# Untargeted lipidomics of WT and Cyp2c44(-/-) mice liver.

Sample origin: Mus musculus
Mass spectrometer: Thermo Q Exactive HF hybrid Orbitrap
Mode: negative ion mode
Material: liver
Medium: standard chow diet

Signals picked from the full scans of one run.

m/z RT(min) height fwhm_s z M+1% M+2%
689.3764 2.00 1.3e5 14 - - -
539.2856 2.00 1.1e5 7 - - -
648.3288 2.00 1.1e5 12 - - -
341.1615 2.02 1.1e6 7 - - -
353.2344 2.02 8.3e5 5 - - -
341.2342 2.02 7.6e5 5 - - -
377.2342 2.02 7.1e5 5 - - -
397.2241 2.02 7.1e5 6 1 28 -
385.2607 2.02 7.1e5 5 - - -
357.2293 2.02 7.1e5 5 - - -
297.2080 2.02 6.8e5 5 - - -
311.1512 2.02 6.7e5 5 - - -
413.2554 2.02 6.5e5 6 - - -
281.1765 2.02 6.5e5 5 - - -
443.2661 2.02 6.3e5 5 - - -
295.1560 2.02 5.9e5 5 - - -
375.2187 2.02 5.9e5 8 - - -
323.1874 2.02 5.6e5 5 - - -
540.2728 2.02 5.5e5 6 - - -
383.2450 2.02 5.4e5 7 - - -
531.3354 2.02 5.4e5 5 - - -
397.2604 2.02 5.3e5 5 - - -
295.1923 2.02 5.1e5 5 - - -
391.2136 2.02 5.0e5 6 - - -
457.2819 2.02 5.0e5 6 - - -
367.2135 2.02 5.0e5 6 - - -
339.1823 2.02 4.9e5 5 - - -
325.1666 2.02 4.8e5 37 - - -
351.2187 2.02 4.8e5 6 - - -
399.2762 2.02 4.7e5 4 - - -
453.2867 2.02 4.4e5 5 - - -
441.2865 2.02 4.3e5 5 - - -
471.2971 2.02 4.2e5 5 - - -
455.2660 2.02 4.2e5 7 - - -
359.2239 2.02 4.1e5 6 - - -
537.2551 2.02 3.8e5 6 - - -
487.2918 2.02 3.8e5 11 - - -
355.2137 2.02 3.8e5 8 - - -
385.2244 2.02 3.7e5 24 - - -
441.2503 2.02 3.7e5 25 - - -
439.2708 2.02 3.6e5 5 - - -
485.2757 2.02 3.6e5 25 - - -
415.2714 2.02 3.6e5 5 - - -
427.2710 2.02 3.6e5 5 - - -
339.2186 2.02 3.4e5 11 - - -
431.2661 2.02 3.4e5 10 - - -
543.3182 2.02 3.4e5 6 - - -
411.2396 2.02 3.4e5 25 - - -
373.2030 2.02 3.4e5 5 - - -
478.1938 2.02 3.3e5 6 - - -
469.2810 2.02 3.2e5 6 - - -
309.2082 2.02 3.2e5 6 - - -
513.3063 2.02 3.1e5 7 - - -
529.3010 2.02 3.0e5 25 - - -
559.3126 2.02 3.0e5 30 1 53 -
371.2449 2.02 3.0e5 10 - - -
369.2292 2.02 3.0e5 20 - - -
527.3227 2.02 3.0e5 5 - - -
451.1753 2.02 2.9e5 12 - - -
355.2502 2.02 2.9e5 5 - - -
401.2555 2.02 2.8e5 21 - - -
515.3234 2.02 2.8e5 5 - - -
443.3024 2.02 2.7e5 4 - - -
527.2859 2.02 2.7e5 20 - - -
425.2555 2.02 2.7e5 14 - - -
343.2499 2.02 2.7e5 6 - - -
511.2908 2.02 2.6e5 6 - - -
459.2976 2.02 2.6e5 6 - - -
628.3252 2.02 2.5e5 10 - - -
615.3380 2.02 2.4e5 20 - - -
395.2447 2.02 2.4e5 6 - - -
561.3288 2.02 2.3e5 6 - - -
573.3282 2.02 2.3e5 19 - - -
547.3124 2.02 2.3e5 4 - - -
497.3133 2.02 2.3e5 6 - - -
599.3070 2.02 2.3e5 24 - - -
557.3335 2.02 2.3e5 5 - - -
571.3117 2.02 2.3e5 22 - - -
585.3280 2.02 2.2e5 7 - - -
483.2600 2.02 2.2e5 23 - - -
575.3445 2.02 2.2e5 19 - - -
403.2712 2.02 2.2e5 5 - - -
525.3070 2.02 2.2e5 6 - - -
569.2955 2.02 2.1e5 6 - - -
425.1442 2.02 2.1e5 4 - - -
291.1608 2.02 2.1e5 6 - - -
587.3439 2.02 2.1e5 17 - - -
387.2401 2.02 2.0e5 23 - - -
558.3008 2.02 2.0e5 12 - - -
257.1762 2.02 2.0e5 4 - - -
555.2794 2.02 2.0e5 22 - - -
541.3012 2.02 2.0e5 16 - - -
497.2758 2.02 2.0e5 6 - - -
571.3496 2.02 1.9e5 7 - - -
409.1486 2.02 1.9e5 7 - - -
555.3163 2.02 1.9e5 8 - - -
511.2544 2.02 1.9e5 21 - - -
659.3660 2.02 1.8e5 13 - - -
589.3608 2.02 1.8e5 12 - - -
287.1872 2.02 1.8e5 12 - - -
369.2656 2.02 1.8e5 5 - - -
647.3653 2.02 1.8e5 20 - - -
483.2960 2.02 1.8e5 5 - - -
453.2499 2.02 1.8e5 19 - - -
489.3075 2.02 1.8e5 7 - - -
445.2816 2.02 1.7e5 11 - - -
569.3334 2.02 1.7e5 5 - - -
393.2295 2.02 1.7e5 10 - - -
657.3504 2.02 1.7e5 11 - - -
617.3542 2.02 1.7e5 11 - - -
599.3441 2.02 1.7e5 7 - - -
299.2238 2.02 1.7e5 5 - - -
545.3344 2.02 1.6e5 7 - - -
687.3608 2.02 1.6e5 6 - - -
267.1606 2.02 1.6e5 16 - - -
661.3803 2.02 1.5e5 8 - - -
636.3284 2.02 1.5e5 14 - - -
525.2712 2.02 1.5e5 18 - - -
377.1374 2.02 1.4e5 12 - - -
407.1483 2.02 1.4e5 7 - - -
460.2571 2.02 1.4e5 5 - - -
583.3118 2.02 1.4e5 11 - - -
677.3762 2.02 1.3e5 11 - - -
533.3320 2.02 1.3e5 7 - - -
279.1608 2.02 1.2e5 4 - - -
504.2833 2.02 1.2e5 8 - - -
655.3361 2.02 1.1e5 7 - - -
673.3809 2.02 1.1e5 5 - - -
283.1923 2.04 1.1e6 7 - - -
265.1475 2.04 1.7e5 16 - - -
223.1346 2.06 6.5e5 19 - - -
272.9595 2.08 9.3e5 43 1 27 27
386.9407 2.10 8.9e4 24 - - -
297.8794 2.13 2.4e5 17 1 15 50
225.8980 2.13 1.2e5 16 - - -
289.9501 2.13 8.6e4 30 - - -
215.8691 2.17 2.1e5 16 - - -
257.8199 2.19 5.9e5 18 - - -
207.8374 2.19 2.2e5 15 - - -
205.8403 2.19 2.1e5 15 - - -
259.8168 2.19 1.9e5 18 - - -
219.8461 2.19 1.7e5 19 - - -
265.8516 2.19 1.5e5 20 - - -
217.8661 2.19 1.4e5 17 - - -
221.8431 2.19 1.2e5 18 - - -
267.8487 2.19 1.1e5 15 - - -
255.8230 2.23 6.3e5 16 - - -
213.8804 2.23 8.5e4 26 - - -
377.1735 2.25 1.1e5 13 - - -
211.1346 2.27 1.2e5 27 - - -
207.1396 2.29 3.6e5 16 1 14 -
655.1491 2.31 1.0e5 11 - - -
498.9316 2.33 2.5e5 8 - - -
301.1306 2.35 3.3e5 16 1 15 -
242.0829 2.41 3.6e5 13 - - -
307.1565 2.41 1.3e5 11 - - -
341.2345 2.43 6.3e5 20 1 21 -
226.9666 2.45 2.0e5 82 - - -
367.2501 2.47 1.9e5 25 1 25 -
431.1847 2.47 3.3e5 11 1 24 -
263.1659 2.47 9.6e4 13 - - -
540.2733 2.49 9.3e4 21 - - -
460.1837 2.52 1.1e5 11 - - -
313.2398 2.55 7.0e5 27 1 20 -
421.2243 2.55 2.0e5 20 1 24 -
411.1950 2.55 9.8e4 10 - - -
311.2242 2.57 7.2e5 32 1 20 -
529.3191 2.57 3.9e5 12 1 37 -
400.1206 2.57 2.6e5 11 1 24 -
271.0751 2.57 2.6e5 14 1 15 -
249.1503 2.57 2.2e5 12 1 16 -
443.1935 2.57 1.9e5 12 1 24 -
353.1621 2.57 1.8e5 13 - - -
385.1518 2.57 1.5e5 11 1 20 -
453.1392 2.57 1.1e5 11 - - -
557.1700 2.57 1.0e5 11 1 40 -
255.1973 2.59 5.4e5 12 1 15 -
355.1233 2.59 1.6e5 11 - - -
384.1258 2.61 1.4e5 11 1 26 -
517.3187 2.64 8.3e4 14 - - -
327.2191 2.66 3.1e5 22 1 18 -
375.2188 2.66 9.5e4 14 1 28 -
413.1828 2.72 4.2e5 10 1 22 -
273.0906 2.72 1.2e5 10 - - -
481.1701 2.72 8.6e4 9 - - -
355.2503 2.74 2.0e5 19 1 25 -
403.1530 2.74 9.0e4 9 - - -
373.1431 2.77 7.3e5 9 1 23 31
359.2241 2.77 4.6e5 14 1 25 -
337.2399 2.77 4.3e5 12 1 23 -
441.1306 2.77 3.5e5 9 1 21 26
357.1570 2.77 1.8e5 13 1 16 -
425.1444 2.77 1.7e5 10 1 19 -
363.1144 2.77 1.3e5 9 - - -
390.1335 2.77 9.6e4 9 - - -
487.1209 2.77 8.9e4 9 - - -
365.1115 2.77 8.6e4 9 - - -
485.3287 2.77 8.6e4 12 1 33 -
303.1978 2.78 1.9e5 21 1 20 -
297.1542 2.83 1.5e5 20 1 18 -
